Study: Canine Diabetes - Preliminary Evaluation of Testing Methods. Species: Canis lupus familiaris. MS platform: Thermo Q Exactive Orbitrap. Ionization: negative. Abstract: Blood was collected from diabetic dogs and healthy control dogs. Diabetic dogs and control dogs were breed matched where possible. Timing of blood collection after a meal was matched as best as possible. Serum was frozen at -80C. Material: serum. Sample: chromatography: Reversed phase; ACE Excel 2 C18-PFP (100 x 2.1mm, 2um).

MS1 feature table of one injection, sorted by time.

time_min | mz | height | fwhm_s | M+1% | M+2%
9.24 | 131.0714 | 1.5e5 | 2 | - | -
9.24 | 93.0074 | 1.1e5 | 3 | - | -
9.25 | 512.2682 | 1.4e5 | 3 | 32 | -
9.25 | 232.1011 | 9.8e4 | 2 | 13 | -
9.25 | 170.9443 | 9.2e4 | 52 | - | -
9.25 | 186.1133 | 6.9e4 | 2 | - | -
9.26 | 514.2840 | 4.9e5 | 7 | 30 | 8
9.26 | 218.9788 | 3.4e5 | 5 | 10 | 9
9.28 | 145.0870 | 5.9e5 | 4 | 7 | -
9.28 | 541.2651 | 1.3e5 | 2 | 31 | 7
9.29 | 88.9877 | 2.2e5 | 4 | - | -
9.30 | 92.0249 | 1.3e5 | 9 | - | -
9.30 | 215.0018 | 3.4e5 | 7 | - | -
9.30 | 232.9946 | 3.3e5 | 4 | 8 | 8
9.30 | 222.9739 | 1.2e5 | 10 | - | -
9.31 | 423.2022 | 8.2e4 | 2 | 21 | -
9.31 | 93.0074 | 1.1e5 | 3 | - | -
9.31 | 660.3419 | 9.8e4 | 2 | 33 | 13
9.32 | 259.1184 | 8.9e4 | 3 | 12 | -
9.34 | 88.9877 | 1.7e5 | 2 | - | -
9.34 | 357.1011 | 1.5e5 | 4 | - | -
9.34 | 248.9894 | 2.0e5 | 5 | 11 | 9
9.34 | 279.0329 | 7.1e4 | 4 | 15 | -
9.35 | 286.0728 | 9.0e4 | 2 | 13 | -
9.36 | 243.1235 | 1.2e5 | 3 | 12 | -
9.37 | 93.0075 | 1.1e5 | 4 | - | -
9.37 | 92.0249 | 1.2e5 | 3 | - | -
9.37 | 175.9594 | 1.9e5 | 140 | - | -
9.38 | 230.0208 | 2.9e5 | 5 | - | -
9.39 | 231.0130 | 1.5e5 | 4 | 10 | -
9.39 | 396.9518 | 7.1e4 | 4 | 19 | -
9.39 | 200.0925 | 7.0e4 | 3 | - | -
9.39 | 283.9846 | 9.4e4 | 6 | 8 | -
9.39 | 297.0045 | 9.4e4 | 5 | - | -
9.39 | 334.9816 | 2.0e5 | 5 | - | -
9.39 | 79.9564 | 1.4e5 | 2 | - | -
9.40 | 328.9647 | 2.7e5 | 4 | 15 | -
9.40 | 256.9656 | 2.0e5 | 5 | 12 | 38
9.40 | 421.0031 | 1.7e5 | 3 | - | -
9.40 | 93.0075 | 1.1e5 | 5 | - | -
9.40 | 79.9564 | 1.4e5 | 2 | - | -
9.41 | 411.0727 | 9.3e4 | 4 | - | -
9.42 | 92.0066 | 2.8e5 | 221 | - | -
9.42 | 582.2714 | 1.4e5 | 2 | 27 | 6
9.42 | 196.0073 | 1.0e5 | 6 | - | -
9.43 | 92.0249 | 1.2e5 | 1 | - | -
9.43 | 510.2526 | 9.3e4 | 2 | 33 | -
9.44 | 197.0820 | 9.6e4 | 2 | 6 | -
9.44 | 180.8996 | 1.2e5 | 113 | - | -
9.45 | 214.1447 | 4.8e5 | 2 | 11 | -
9.45 | 158.9785 | 2.0e5 | 141 | - | -
9.45 | 176.9603 | 7.2e4 | 140 | - | -
9.45 | 242.9432 | 5.6e5 | 140 | - | -
9.45 | 151.0400 | 7.5e4 | 2 | - | -
9.46 | 187.0974 | 2.7e5 | 8 | 9 | -
9.46 | 178.9489 | 1.3e5 | 140 | - | -
9.47 | 343.2122 | 2.3e5 | 5 | - | -
9.47 | 228.9939 | 2.0e5 | 3 | 5 | 2
9.47 | 93.0074 | 1.1e5 | 2 | - | -
9.48 | 310.9308 | 1.2e5 | 88 | - | -
9.49 | 227.0924 | 2.0e5 | 3 | 16 | -
9.50 | 401.2097 | 3.4e5 | 2 | 29 | 31
9.51 | 479.2257 | 7.8e4 | 2 | 29 | -
9.51 | 385.1615 | 4.5e5 | 2 | 19 | 4
9.52 | 93.0074 | 1.1e5 | 2 | - | -
9.54 | 676.3369 | 2.4e5 | 2 | 36 | 13
9.54 | 245.1393 | 8.6e4 | 2 | 14 | -
9.54 | 98.0244 | 6.9e4 | 3 | - | -
9.55 | 159.1026 | 1.0e5 | 3 | 9 | -
9.56 | 530.2789 | 9.9e4 | 3 | 34 | 9
9.56 | 439.1970 | 8.7e4 | 2 | 25 | -
9.56 | 335.0229 | 7.7e4 | 4 | 18 | -
9.56 | 93.0075 | 1.1e5 | 4 | - | -
9.58 | 243.1236 | 1.2e5 | 2 | 14 | -
9.58 | 221.0794 | 1.1e5 | 2 | 13 | -
9.59 | 514.2843 | 1.0e5 | 3 | 28 | -
9.61 | 230.0820 | 1.1e5 | 3 | 16 | -
9.61 | 399.1941 | 1.5e5 | 2 | 23 | 33
9.62 | 409.2229 | 2.2e5 | 2 | 23 | -
9.62 | 357.1012 | 9.0e4 | 5 | 17 | -
9.62 | 88.0036 | 8.0e4 | 45 | - | -
9.63 | 227.0019 | 1.1e5 | 6 | 9 | -
9.63 | 93.0074 | 1.1e5 | 7 | - | -
9.63 | 343.2122 | 1.1e5 | 3 | 20 | -
9.64 | 173.0819 | 8.9e4 | 3 | 10 | -
9.64 | 129.0921 | 8.1e4 | 3 | - | -
9.65 | 249.0320 | 2.0e5 | 7 | - | -
9.65 | 453.1765 | 1.6e5 | 2 | 25 | -
9.65 | 275.0958 | 2.3e5 | 5 | 15 | 7
9.67 | 418.1919 | 1.7e5 | 3 | 50 | -
9.67 | 171.1027 | 9.2e4 | 17 | 14 | -
9.67 | 197.9631 | 8.4e4 | 25 | - | -
9.68 | 92.9276 | 7.5e4 | 28 | - | -
9.69 | 167.1294 | 1.4e5 | 2 | - | -
9.69 | 189.1131 | 1.0e5 | 15 | - | -
9.69 | 159.1026 | 3.8e5 | 3 | 9 | -
9.69 | 237.1131 | 1.3e5 | 3 | 17 | -
9.71 | 422.1391 | 8.7e4 | 2 | 21 | -
9.71 | 88.9877 | 2.6e5 | 1 | - | -
9.71 | 92.0249 | 1.7e5 | 35 | - | -
